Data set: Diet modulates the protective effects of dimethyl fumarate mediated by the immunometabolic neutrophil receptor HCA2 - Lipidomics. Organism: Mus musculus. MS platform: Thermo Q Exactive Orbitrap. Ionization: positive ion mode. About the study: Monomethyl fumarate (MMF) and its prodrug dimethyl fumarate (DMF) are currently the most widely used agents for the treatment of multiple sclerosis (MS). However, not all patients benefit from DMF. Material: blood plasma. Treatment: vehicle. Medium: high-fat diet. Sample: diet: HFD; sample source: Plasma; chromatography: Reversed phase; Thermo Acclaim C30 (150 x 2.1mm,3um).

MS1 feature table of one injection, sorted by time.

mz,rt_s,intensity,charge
1969.929,639,2.9e6,-
1559.185,639,2.6e6,-
1540.130,639,1.8e6,-
2377.746,643,5.4e6,-
1582.179,643,5.3e6,-
2000.980,646,1.0e7,-
2001.482,646,8.3e6,-
1606.679,646,5.7e6,-
2415.764,646,4.8e6,2
2380.774,646,4.0e6,1
2010.968,646,3.8e6,2
1618.675,646,3.7e6,-
2401.756,646,2.2e6,1
2024.984,649,1.0e7,2
2440.770,649,9.4e6,2
603.535,649,8.8e6,1
2013.991,649,8.2e6,-
2428.769,649,7.9e6,-
1612.152,649,6.2e6,1
2418.274,649,5.8e6,1
2014.489,649,4.5e6,-
1604.201,649,4.2e6,-
819.583,649,3.5e6,1
405.293,649,2.2e6,-
1603.152,649,2.0e6,-
2438.777,649,1.8e6,1
1214.891,649,1.7e6,-
1615.161,649,1.4e6,-
810.726,652,7.9e6,-
757.625,652,5.9e6,1
2858.070,652,5.7e6,1
2847.578,652,5.5e6,-
2836.593,652,4.5e6,-
2857.565,652,3.7e6,1
2044.970,652,3.0e6,-
405.042,652,2.3e6,-
2845.566,652,2.2e6,-
2449.769,652,1.9e6,-
2449.255,652,1.9e6,-
272.527,652,1.7e6,-
1580.197,652,1.6e6,-
272.582,652,1.3e6,-
272.638,652,1.2e6,-
1226.387,655,6.8e6,1
2049.982,655,5.5e6,1
2022.966,655,4.9e6,-
2035.469,655,4.9e6,-
2466.274,655,1.9e6,-
2436.764,655,1.8e6,-
796.618,659,6.0e6,-
2392.268,662,1.1e7,2
1999.974,662,9.0e6,-
2000.474,662,8.8e6,-
2001.985,662,7.5e6,-
1607.181,662,6.2e6,-
634.540,665,7.4e6,1
786.850,665,6.1e6,-
786.373,665,5.6e6,-
1191.888,665,3.9e6,-
1599.654,665,3.3e6,-
1979.991,665,2.4e6,-
1571.980,668,8.7e6,1
1572.408,668,8.7e6,1
2751.080,668,8.4e6,1
787.484,668,5.4e6,-
1979.486,668,5.2e6,-
2368.784,668,5.0e6,2
2762.069,668,4.4e6,1
393.042,668,4.4e6,2
393.293,668,3.6e6,-
787.185,668,3.5e6,-
1504.125,668,2.6e6,-
262.085,668,2.6e6,-
262.196,668,1.9e6,-
269.847,668,1.7e6,-
269.918,668,1.4e6,-
262.140,668,1.4e6,-
261.973,668,1.2e6,-
263.362,668,1.2e6,-
263.417,668,6.9e5,-
2762.578,670,6.3e6,1
2377.260,670,1.7e6,2
262.029,670,1.1e6,-
1975.978,672,6.6e6,2
2774.069,672,6.5e6,-
2773.569,672,6.0e6,1
1530.138,672,4.2e6,1
1984.466,672,1.8e6,1
1583.184,675,8.7e6,2
1190.391,675,7.6e6,2
744.554,675,3.1e6,-
1560.194,675,2.1e6,1
264.527,675,2.0e6,-
264.583,675,1.7e6,-
264.639,675,1.6e6,-
1986.971,678,8.3e6,2
797.592,678,3.5e6,2
1956.961,678,2.9e6,-
2373.754,678,2.6e6,-
1192.394,678,2.5e6,-
